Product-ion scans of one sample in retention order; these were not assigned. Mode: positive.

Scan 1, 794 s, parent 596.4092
596.4132 100
204.1030 88
512.3173 41
195.0657 23
348.1519 23
323.1559 21
204.0709 20
390.2149 20
593.4636 20
188.0721 19
145.0281 18
593.4283 17
273.1149 16
391.2048 15
428.3191 15
286.2127 14
405.2536 14
594.4949 14
445.2567 13
93.0707 13
362.1787 12
594.4446 12
109.1024 12
271.2429 12
132.0514 12
592.4606 11
196.0683 11
380.9536 11
313.3227 11
202.9502 10
233.1205 10
334.1373 10
87.0409 9
146.9124 9
149.1348 9
190.1256 9

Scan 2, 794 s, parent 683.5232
683.5266 100
681.4471 55
681.5176 16
263.1624 11
680.5090 10
303.2093 8
681.5666 7
220.1786 6
415.2097 6
469.3719 6
666.0619 5
377.2625 5
245.1674 5
305.2562 5
141.1567 5
370.2290 5
120.9666 4
123.0480 4
443.3629 4
445.3676 4
580.3468 4
553.4186 4
589.1489 4
570.4552 4
680.6816 4
120.0850 4
468.8019 4
590.3184 4
563.3836 4
296.2321 4
543.4086 4
201.1675 3
262.2444 3
390.3450 3
404.3223 3
586.4700 3

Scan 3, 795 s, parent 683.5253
683.5225 100
680.4904 25
681.4880 17
681.4366 11
680.5572 7
132.1010 7
445.3562 7
681.5390 6
443.3536 5
226.1148 4
217.0109 4
369.2775 4
376.1179 4
535.2839 4
117.0701 4
330.2515 3
613.4889 3
264.1726 3
456.3854 3
654.3078 3
183.0998 3
231.1467 3
319.1854 3
346.2339 3
680.4159 3
191.1786 3
260.1791 3
344.3351 3
419.2484 3
618.4484 3
654.5447 3
101.0691 3
133.1050 3
385.2413 3
263.1156 2
679.6261 2

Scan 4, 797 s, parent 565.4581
565.4512 100
264.2687 88
544.4988 51
202.1217 43
548.4063 33
265.2703 30
563.4443 29
545.5187 26
562.4487 26
310.3133 17
327.3412 16
282.2784 16
175.9894 13
550.5186 13
520.3834 13
549.3989 12
521.3701 11
535.4069 10
198.1237 9
217.1441 9
563.3685 9
170.9796 9
284.1192 9
263.2024 8
476.3548 8
216.1363 8
308.2577 8
189.1120 7
226.0888 7
405.3804 7
188.1104 7
357.1705 7
212.1069 7
311.1532 7
562.3695 6
214.1189 6

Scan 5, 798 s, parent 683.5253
683.5208 100
681.4918 28
680.4857 11
681.4463 6
681.5483 6
119.0852 5
471.3836 5
681.1335 4
239.1854 4
173.0974 3
264.8464 3
310.2320 3
425.3379 3
263.1618 3
448.3749 3
538.9924 3
666.5929 3
333.1516 3
410.3436 3
362.1729 3
239.1221 3
201.0309 3
580.2385 3
236.1365 2
506.4583 2
214.1565 2
376.2443 2
404.0681 2
450.3658 2
452.3738 2
487.4280 2
637.9879 2
647.4610 2
680.3960 2
680.5674 2
245.2269 2

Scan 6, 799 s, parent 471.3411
471.3406 100
104.9926 39
469.3566 24
187.0336 20
393.2693 12
403.1464 12
290.0733 11
123.1173 10
469.2415 10
157.0685 10
469.1770 9
169.1596 8
203.0715 8
233.1169 8
177.0030 8
469.3003 8
253.7261 7

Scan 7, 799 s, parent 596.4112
596.4101 100
204.0996 55
593.4713 46
323.1470 42
313.2712 42
310.3125 38
512.3131 37
594.4920 35
177.0563 31
513.3256 31
593.5870 28
512.1239 22
376.1842 20
287.2069 19
594.6030 19
295.2279 19
352.1631 18
324.1513 18
577.5081 18
81.0316 17
446.2533 17
593.3891 17
208.9138 17
378.2033 17
511.2728 17
317.2083 16
444.2465 16
215.1242 16
337.1879 16
242.2891 15
259.1757 14
142.9348 14
307.9341 14
323.6981 14
482.5225 14
577.3453 14

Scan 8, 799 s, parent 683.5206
683.5226 100
680.4917 17
680.5280 15
681.4465 11
223.1318 10
681.5039 10
376.2513 6
639.4833 5
625.4529 5
227.1916 5
485.3377 5
314.3548 4
295.1918 4
469.4424 4
616.6005 4
123.1163 4
586.3618 4
665.5864 4
280.2660 4
549.3281 3
656.4871 3
217.1542 3
399.2590 3
207.0921 3
219.1573 3
359.7226 3
419.8050 3
608.3441 3
300.1971 3
319.1893 3
404.2895 3
637.4272 3
203.1776 3
377.2430 3
493.4950 3
520.4343 3

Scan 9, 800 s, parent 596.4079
596.4098 100
204.1034 62
593.4764 43
310.3019 35
339.2921 33
348.1647 31
513.3159 30
322.1409 28
511.2752 27
188.1114 25
460.2873 25
594.4501 23
286.2133 22
594.5331 22
428.3123 22
444.2460 22
450.3113 22
336.1573 20
594.5864 20
189.1713 19
313.2761 19
310.3283 18
321.1377 18
340.2956 18
195.0651 16
217.1333 16
323.1633 15
137.1072 15
180.9843 15
293.2005 15
159.0836 15
228.1312 15
593.6133 15
578.5112 14
172.0726 14
292.1646 14

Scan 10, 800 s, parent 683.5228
683.5221 100
681.4985 10
680.4653 6
424.2650 4
108.0499 3
131.0843 3
624.9911 3
329.2186 3
376.2610 3
135.1178 3
271.2411 3
359.2164 3
228.1245 3
101.0744 2
249.1466 2
636.1144 2
388.2626 2
422.1817 2
551.4509 2
160.9505 2
377.2633 2
418.3847 2
662.4954 2
496.3253 2
161.0980 2
431.2696 2
497.3389 2
651.4656 2
123.1153 2
204.1396 2
244.1646 2
422.3800 2
432.2531 2
645.5103 2
679.5211 2
141.0963 2

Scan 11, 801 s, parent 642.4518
642.4512 100
624.4417 75
625.4338 35
248.1271 30
230.1533 24
640.4908 18
471.3466 16
364.1907 14
639.4702 12
351.1806 12
369.2433 12
376.1876 11
232.1385 11
390.1996 11
174.0923 10
640.4503 9
419.2387 9
472.3368 8
540.3411 8
202.1176 8
360.1602 8
477.2082 8
299.2067 7
347.2544 7
350.1792 7
640.5285 7
146.1003 7
159.1345 7
200.1231 7
412.1702 7
500.3401 7
388.2070 7
639.5753 7
121.0994 7
186.0893 7
213.1207 7

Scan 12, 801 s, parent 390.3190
106.0652 100
107.0698 27
355.2643 14
160.1238 12
131.0830 12
375.2955 11
356.2590 10
216.1875 8
135.1066 7
202.1660 7
371.2542 6
281.1726 5
335.2250 5
373.2641 5

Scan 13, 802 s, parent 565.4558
565.4543 100
282.2807 33
310.3141 21
562.4407 17
264.2720 16
309.3308 15
283.2859 12
563.4329 11
344.2989 11
563.4610 10
360.2404 10
202.1221 10
544.5051 10
252.2668 9
233.2185 9
545.5189 9
201.2373 8
175.9841 8
537.4125 8
323.1668 8
548.4252 8
97.0998 7
439.3696 7
189.1149 7
550.4023 7
308.1264 7
228.0757 6
106.0663 6
124.0182 6
298.2879 6
280.2598 5
308.2988 5
338.1681 5
498.3290 5
311.3162 5
183.0288 5

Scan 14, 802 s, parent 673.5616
673.5588 100
670.5195 26
671.5259 25
670.4693 8
187.1560 8
132.1035 7
175.1388 6
639.4214 6
223.1330 5
298.1456 5
475.3313 5
664.4261 5
385.2241 5
454.3431 5
347.2605 5
414.2791 5
652.5009 4
671.6049 4
177.1308 4
325.1302 4
337.1291 4
348.2618 4
369.2271 4
651.6072 4
671.3978 4
239.1248 4
392.2773 4
555.4291 4
113.1328 4
389.2500 4
471.1655 4
655.5956 4
308.2594 4
398.1995 4
409.3355 4
554.3839 4

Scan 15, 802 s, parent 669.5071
387.2504 100
669.5031 97
369.2383 55
347.2631 32
388.2559 31
667.4898 21
667.5387 16
667.4417 13
349.2161 11
667.3979 10
408.3590 10
665.8444 10
370.2504 10
209.1195 9
657.5152 9
174.7876 9
295.2251 9
666.4869 9
666.5703 9
242.1492 8
610.4326 8
656.4935 8
247.1452 8
409.3872 8
440.0017 8
247.2063 8
342.1901 8
472.4391 8
655.9077 8
153.1594 8
389.2701 8
237.1096 7
280.2620 7
610.9928 7
667.9363 7
171.0699 7

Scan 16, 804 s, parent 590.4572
590.4559 100
587.5467 43
588.5504 20
308.1312 11
574.4241 6
322.1440 5
294.1111 4
406.2449 4
392.2148 4
546.3922 4
576.4460 4
448.2815 4
295.1157 3
587.4487 3
364.1845 3
434.2711 3
575.4407 3
378.2020 3
267.1207 3
588.4384 3
350.1731 3
379.2195 2
420.2554 2
462.3004 2
310.3111 2
266.1113 2
336.1637 2
421.2586 2
572.5008 2
309.1295 2
435.2650 2
177.1693 1
351.1830 1
189.1137 1
506.3521 1
278.1167 1

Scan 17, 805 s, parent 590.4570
590.4570 100
587.5465 33
308.1296 14
588.5535 13
295.1189 7
294.1109 7
364.1858 5
574.4297 5
350.1783 4
587.4822 4
420.2494 3
576.4420 3
448.2856 3
588.4521 3
322.1472 3
490.3266 2
280.0986 2
392.2197 2
365.1952 2
406.2369 2
217.1473 2
575.4258 2
323.1448 2
336.1602 2
188.1024 2
293.1140 2
142.9435 2
202.1285 2
351.1794 2
434.2883 2
309.1241 2
588.4955 2
462.2921 2
242.9901 1
407.2397 1
476.3279 1

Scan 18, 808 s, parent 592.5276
590.4551 100
592.5225 100
294.1106 18
590.5094 17
224.1104 12
589.5529 10
309.1310 10
576.4426 10
308.1305 9
574.4235 9
589.4477 7
281.1349 7
590.3817 7
511.2736 6
577.4396 6
295.1234 6
390.2123 6
322.1548 5
392.2224 5
532.4026 5
590.3437 5
489.8412 5
386.1975 5
578.2734 5
350.1816 5
203.1244 4
429.3722 4
571.5329 4
422.7968 4
163.0388 4
178.0823 4
219.1441 4
296.1194 4
164.0926 4
575.9349 4
589.3985 4

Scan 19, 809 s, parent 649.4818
649.4810 100
646.4676 7
647.5250 7
164.9226 6
219.1636 6
485.3575 6
646.5053 6
468.3519 3
646.6389 3
647.4581 3
647.1499 3
179.0344 3
222.1317 3
363.2476 3
629.4583 3
629.4787 3
523.3109 2
365.1844 2
127.8308 2
175.0350 2
633.5003 2
336.2147 2
232.9052 2
395.1178 2
322.1648 2
550.3857 2
264.1356 2
204.1189 2
231.9402 2
349.2697 2
441.7579 2
201.1107 2
606.5254 2
256.9533 2
292.2646 2
351.1673 2

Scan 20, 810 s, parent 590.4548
590.4550 100
587.5492 55
588.5277 43
588.4403 31
308.1267 23
294.1134 15
576.4478 15
432.2560 14
280.0970 12
575.4328 12
310.1428 11
280.1329 10
532.3733 10
203.1227 10
421.2585 10
378.2119 9
447.2862 8
202.1187 7
278.1111 7
588.3568 7
448.2781 7
488.3077 7
267.1141 7
309.1329 6
307.1219 6
392.2179 6
449.2968 6
518.3643 6
546.4030 6
143.0905 5
378.3036 5
392.2411 5
186.0859 5
309.1567 5
462.3123 5
277.1098 5

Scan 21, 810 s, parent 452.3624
452.3642 100
186.0662 7
187.0440 6
167.0942 4
411.3169 4
449.3630 4
450.4114 4
412.3618 3
411.3524 3
437.4268 2

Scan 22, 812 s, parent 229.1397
229.1435 100
148.0932 23
181.9769 11
131.0611 11
172.0863 8
189.1129 6

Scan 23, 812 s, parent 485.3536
485.3571 100
119.0050 39
468.4244 12
133.0326 9
411.3238 8
354.2845 7
278.2109 6
121.0643 6
353.2740 6
482.4657 5
192.0810 5
370.1911 5
265.1087 4
135.1138 4
297.1494 4
482.4133 4
431.3888 3
468.3426 3
469.4003 3
163.0381 3
248.0125 3
145.0970 3

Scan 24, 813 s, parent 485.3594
485.3598 100
104.9909 15
119.0118 14
468.4088 14
109.0961 10
483.2693 8
414.3398 6
169.1039 6
426.2545 6
276.1383 5
141.9812 5
430.3399 5
430.3686 5
218.1518 5
411.3301 4

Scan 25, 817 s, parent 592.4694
592.4715 100
590.4702 53
576.4417 17
589.4420 8
577.4446 7
202.1253 7
548.4130 6
348.2461 5
189.1112 5
142.9423 4
562.4222 4
589.5047 4
217.1422 3
532.4148 3
264.2750 3
575.5173 3
230.1637 3
430.3475 3
574.4223 3
164.9195 3
174.0875 3
167.0524 3
181.1619 3
337.1715 3
366.2806 3
407.2455 2
522.3200 2
157.1015 2
182.9262 2
543.3988 2
589.5612 2
578.3553 2
147.0635 2
185.1338 2
188.0978 2
203.1278 2

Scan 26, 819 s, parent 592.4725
590.4778 100
592.4709 94
576.4402 15
577.4480 12
548.4072 10
202.1234 7
563.4274 4
589.5684 4
174.0914 4
385.2073 3
589.4480 3
549.4081 3
323.1546 3
348.2562 3
277.1214 2
308.1285 2
398.1224 2
142.9325 2

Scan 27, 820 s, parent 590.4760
590.4730 100
576.4396 14
587.5477 11
587.5072 8
588.5123 6
577.4425 6
548.4102 5
348.2509 4
202.1216 4
588.5543 4
137.0598 2
574.4277 2
578.4364 2
569.5021 2
280.1014 2
588.6170 2
588.4674 2
203.1398 2
546.4056 2
515.8932 2
186.0548 2
497.3969 2
574.5568 2
229.0849 2
529.1453 2
151.1488 1
164.9201 1
170.0984 1
201.0844 1
311.1454 1
370.7878 1
551.4836 1
282.8826 1
286.1665 1
503.1090 1
174.0916 1

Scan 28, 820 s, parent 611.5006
611.5001 100
609.4930 19
263.1598 17
609.6735 10
282.3167 9
370.2274 6
512.4102 5
609.2790 5
609.3453 4
608.4637 4
264.1670 3
380.3445 3
194.1590 3
204.1005 3
511.4261 3
281.2473 3
182.1265 3
291.1541 3
218.1487 3
575.4216 3
608.4197 3
118.0866 3
608.4996 3
232.9088 2
309.3273 2
369.2312 2
474.3556 2
509.3873 2
492.5558 2
608.6531 2
282.2759 2
335.2773 2
471.3824 2
520.5458 2
594.5720 2
608.6852 2

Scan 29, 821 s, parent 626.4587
216.1384 100
201.1122 39
626.4615 30
217.1452 18
202.1176 16
319.2230 14
409.3141 10
173.0838 10
151.0762 8
347.2623 8
218.1451 7
624.4726 7
310.1445 6
351.1868 6
350.1715 5
623.4476 4
175.0945 4
299.2120 4
313.2238 4
366.2114 3
205.1050 3
221.0983 3
259.1658 3
204.1356 3
247.2307 3
611.6503 3
217.7849 3
187.0934 3
125.1367 3
474.3195 3
203.1737 2
282.2477 2
322.1122 2
365.3159 2
410.3102 2
468.3639 2

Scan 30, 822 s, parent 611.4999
611.5002 100
609.4822 15
608.4146 11
370.2388 5
609.4214 4
282.3163 4
608.6713 3
282.2483 3
511.4039 3
608.5562 3
263.1504 2
512.4043 2
312.1186 2
567.4724 2
373.3195 2
608.4715 1
609.7823 1
121.1030 1
200.1190 1
264.1693 1
519.0646 1
553.8683 1
136.1166 1
202.0591 1
520.5939 1
245.2087 1
283.3221 1
299.2539 1
602.4278 1
299.1364 1
594.3024 1
596.5424 1
110.0958 1
126.0668 1
180.8945 1
277.2115 1

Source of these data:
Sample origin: Mus musculus
Acquired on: maXis
Preparation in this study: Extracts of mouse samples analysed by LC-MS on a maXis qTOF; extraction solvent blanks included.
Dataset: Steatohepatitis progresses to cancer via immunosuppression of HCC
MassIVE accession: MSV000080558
